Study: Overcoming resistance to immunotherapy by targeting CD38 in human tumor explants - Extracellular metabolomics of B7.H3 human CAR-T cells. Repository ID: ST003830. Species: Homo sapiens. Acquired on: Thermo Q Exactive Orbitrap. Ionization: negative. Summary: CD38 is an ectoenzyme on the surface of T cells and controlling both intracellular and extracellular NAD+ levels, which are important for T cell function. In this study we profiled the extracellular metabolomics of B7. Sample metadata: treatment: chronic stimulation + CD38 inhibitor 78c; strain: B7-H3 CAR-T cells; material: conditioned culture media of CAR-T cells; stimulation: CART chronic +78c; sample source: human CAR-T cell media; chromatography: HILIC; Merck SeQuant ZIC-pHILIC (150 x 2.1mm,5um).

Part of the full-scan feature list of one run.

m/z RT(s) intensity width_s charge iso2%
301.642 111 2.7e5 5 - -
263.164 111 2.7e5 8 - -
257.048 112 2.2e6 10 1 -
216.123 112 1.4e6 12 1 -
377.233 112 1.1e6 14 1 -
351.127 112 9.2e5 11 - -
197.154 112 7.5e5 8 - -
236.104 112 6.3e5 21 - -
279.629 112 5.7e5 10 - -
313.238 112 4.9e5 12 - -
584.356 112 4.7e5 14 - -
371.015 112 4.6e5 8 - -
245.048 112 4.4e5 7 - -
315.253 112 4.2e5 10 - -
556.325 112 3.9e5 12 - -
328.162 112 3.1e5 8 - -
185.154 113 9.8e5 8 - -
243.196 113 5.6e5 13 - -
255.630 113 4.9e5 8 - -
263.004 113 4.9e5 7 - -
261.149 113 3.3e5 8 - -
175.088 113 3.2e5 5 - -
353.233 114 9.0e5 8 - -
412.169 114 7.8e5 19 - -
351.217 114 6.5e5 8 - -
283.191 114 5.0e5 10 - -
272.231 114 2.9e5 10 - -
181.054 116 2.8e6 7 - -
213.022 116 2.6e6 8 - -
231.033 116 2.4e6 9 - -
329.233 116 1.4e6 14 - -
290.996 116 1.2e6 7 - -
351.184 116 1.0e6 11 - -
507.055 116 9.5e5 16 - -
272.124 116 7.9e5 18 - -
169.123 116 6.8e5 5 - -
347.107 116 6.1e5 6 - -
282.057 116 5.6e5 5 - -
604.328 116 5.4e5 10 - -
483.168 117 2.3e6 11 - -
